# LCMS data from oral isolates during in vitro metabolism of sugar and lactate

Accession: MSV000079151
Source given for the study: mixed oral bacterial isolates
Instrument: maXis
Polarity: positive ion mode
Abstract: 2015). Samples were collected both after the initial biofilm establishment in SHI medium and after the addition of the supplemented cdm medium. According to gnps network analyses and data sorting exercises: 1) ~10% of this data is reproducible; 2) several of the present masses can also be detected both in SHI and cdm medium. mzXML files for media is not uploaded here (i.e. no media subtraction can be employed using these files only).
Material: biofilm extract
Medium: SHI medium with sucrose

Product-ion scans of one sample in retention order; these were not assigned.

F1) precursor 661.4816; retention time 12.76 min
659.3214 1000; 661.4847 280; 659.3925 241; 502.4875 225; 184.0698 194; 109.1016 190; 264.2686 180; 327.0715 171; 659.5377 166; 646.4538 143

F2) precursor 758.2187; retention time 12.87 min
184.0717 1000; 758.2173 601; 299.0592 425; 149.0439 317; 503.1041 253; 225.0393 244; 359.0270 239; 429.0867 231; 281.0516 205; 221.0827 203

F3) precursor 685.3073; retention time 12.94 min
184.0715 1000; 385.1572 326; 166.0620 174; 197.0028 168; 629.5706 146; 473.4515 139; 521.3807 135; 329.0942 131; 650.4296 125; 184.1599 121

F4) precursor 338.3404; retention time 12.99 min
338.3427 1000; 319.2975 180; 297.2998 115; 255.2368 104; 149.1272 102; 124.9964 98; 205.2493 93; 114.0908 91; 301.2871 91; 169.1562 87

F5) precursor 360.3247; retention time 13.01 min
184.0714 1000; 360.3233 569; 264.2657 288; 105.0668 231; 264.0706 198; 262.2508 186; 215.1366 171; 357.0647 169; 124.9997 164; 105.0554 145

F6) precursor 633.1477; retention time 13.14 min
633.1447 1000; 373.0975 227; 372.1010 166; 287.0036 160; 282.0461 128; 361.0305 117; 375.0930 112; 374.1036 110; 631.4889 108; 297.0863 104

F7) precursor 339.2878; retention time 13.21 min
339.2837 1000; 298.3065 628; 299.3177 366; 252.0262 231; 321.2732 225; 337.2585 222; 293.1426 215; 126.1120 203; 321.3163 200; 223.2261 197

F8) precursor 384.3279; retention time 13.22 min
384.3260 1000; 342.2990 291; 343.2985 186; 95.0861 96; 324.2932 96; 325.3000 89; 145.0503 86; 362.0738 82; 269.2608 78; 369.7509 77

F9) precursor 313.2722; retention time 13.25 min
313.2744 1000; 105.0677 107; 243.2737 96; 103.0763 92; 222.2322 91; 241.1421 87; 95.0861 82; 102.0912 82; 132.9942 80; 196.1477 79

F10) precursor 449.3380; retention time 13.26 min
449.3398 1000; 253.1172 368; 187.0751 330; 195.1198 266; 447.3210 248; 223.0689 235; 235.1070 226; 239.1039 224; 109.1039 221; 227.1074 203

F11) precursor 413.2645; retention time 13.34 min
413.2648 1000; 184.0696 126; 264.2678 118; 219.0261 91; 172.0746 87; 353.3671 87; 166.1320 83; 301.1362 83; 220.8657 82; 349.2018 79

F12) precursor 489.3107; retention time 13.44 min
265.0597 1000; 489.3100 853; 433.2477 851; 377.1835 590; 321.1237 453; 434.2512 317; 266.0624 229; 322.1296 195; 487.2805 137; 189.0325 128

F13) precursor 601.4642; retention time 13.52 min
601.4677 1000; 228.9978 378; 232.9888 231; 197.0118 186; 598.6248 164; 213.0096 155; 178.9984 151; 198.9865 144; 226.0444 144; 198.0118 142

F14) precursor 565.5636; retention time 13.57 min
310.3107 1000; 282.2762 777; 565.5588 507; 283.2776 299; 425.3984 188; 563.4986 186; 551.4449 184; 309.3299 182; 216.0615 161; 263.7311 157

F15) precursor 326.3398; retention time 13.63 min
326.3386 1000; 243.8785 116; 261.8920 104; 263.8974 99; 115.9642 86; 277.2221 71; 215.8887 69; 109.1014 65; 228.2314 62; 245.8824 62

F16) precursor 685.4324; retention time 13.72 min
685.4323 1000; 625.4229 53; 223.0619 45; 121.0627 41; 385.2882 41; 184.0735 40; 341.1611 35; 135.1185 34; 440.4644 34; 279.1352 33

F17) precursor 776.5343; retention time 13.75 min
663.4485 1000; 664.4521 536; 495.2644 531; 551.3257 335; 496.2682 223; 114.0909 221; 607.3873 174; 552.3248 165; 776.5314 141; 665.4620 132

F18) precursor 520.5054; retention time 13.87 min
299.0581 1000; 281.0487 435; 264.2668 373; 381.3265 229; 224.0643 201; 300.0602 179; 518.3815 179; 520.5081 148; 337.2677 146; 345.9827 144

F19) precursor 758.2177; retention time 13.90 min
299.0609 1000; 184.0726 866; 758.2217 830; 429.0869 750; 149.0439 575; 359.0249 561; 341.0147 485; 239.0925 463; 221.0844 443; 503.1033 405

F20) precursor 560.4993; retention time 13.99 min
560.4982 1000; 477.4385 59; 138.1018 56; 95.0861 55; 293.1393 54; 334.2500 54; 501.6710 52; 158.0965 51; 280.2552 50; 306.2741 50

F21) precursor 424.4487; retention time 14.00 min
424.4478 1000; 256.2654 183; 363.2702 71; 103.0946 65; 263.0570 63; 361.7676 61; 270.1325 59; 133.0951 59; 155.9245 57; 256.3237 56

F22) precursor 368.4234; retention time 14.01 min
368.4226 1000; 355.0706 270; 366.3701 156; 285.0082 137; 135.1163 75; 324.3191 67; 125.1371 63; 308.1242 63; 100.8844 60; 266.9954 59

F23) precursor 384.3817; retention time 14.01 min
384.3819 1000; 366.3718 141; 366.4179 135; 349.3438 107; 104.8845 66; 163.1552 64; 165.1034 64; 226.2121 64; 247.2399 64; 228.0575 63

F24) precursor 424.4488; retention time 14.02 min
424.4496 1000; 256.2627 155; 367.3812 74; 163.1476 69; 100.0754 67; 237.1094 65; 115.0716 63; 323.7079 63; 347.1798 63; 353.6732 63

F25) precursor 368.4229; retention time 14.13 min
368.4232 1000; 355.0651 201; 268.9738 178; 285.0066 165; 159.1127 86; 356.0643 82; 299.0587 70; 283.0317 60; 366.3985 60; 169.0281 58

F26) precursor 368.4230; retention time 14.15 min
368.4239 1000; 355.0686 251; 285.0092 146; 250.9731 68; 266.9986 58; 299.0623 56; 303.0282 55; 149.0432 52; 283.2451 44; 281.2480 43

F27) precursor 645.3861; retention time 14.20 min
223.0748 1000; 419.1268 677; 448.3324 538; 225.0899 311; 449.3361 274; 645.3859 264; 420.1269 221; 197.0574 161; 187.0718 123; 264.2642 116

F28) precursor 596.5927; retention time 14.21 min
299.0633 1000; 355.0672 996; 596.5969 697; 356.0682 629; 310.3076 623; 311.3096 481; 297.0809 472; 312.3239 470; 357.0679 317; 285.0144 308

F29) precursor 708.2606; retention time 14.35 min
667.2368 1000; 708.2587 869; 669.2299 583; 668.2344 401; 651.2006 354; 333.0636 267; 653.2125 260; 669.2969 186; 613.1685 173; 301.0194 156

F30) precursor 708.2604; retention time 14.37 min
708.2582 1000; 667.2337 850; 668.2361 415; 669.2282 372; 671.2194 305; 651.2048 213; 670.2231 200; 433.1172 190; 299.0261 143; 355.0802 131

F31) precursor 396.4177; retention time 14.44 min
396.4182 1000; 394.3423 381; 134.0992 168; 133.1456 161; 185.0077 127; 342.2896 125; 391.2147 125; 81.0431 123; 121.9524 116; 327.2979 116

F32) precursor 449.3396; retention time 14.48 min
223.0636 1000; 225.0428 886; 449.3392 514; 429.0860 490; 226.0424 330; 431.0835 281; 430.0900 263; 359.0258 235; 227.0391 232; 207.0311 199
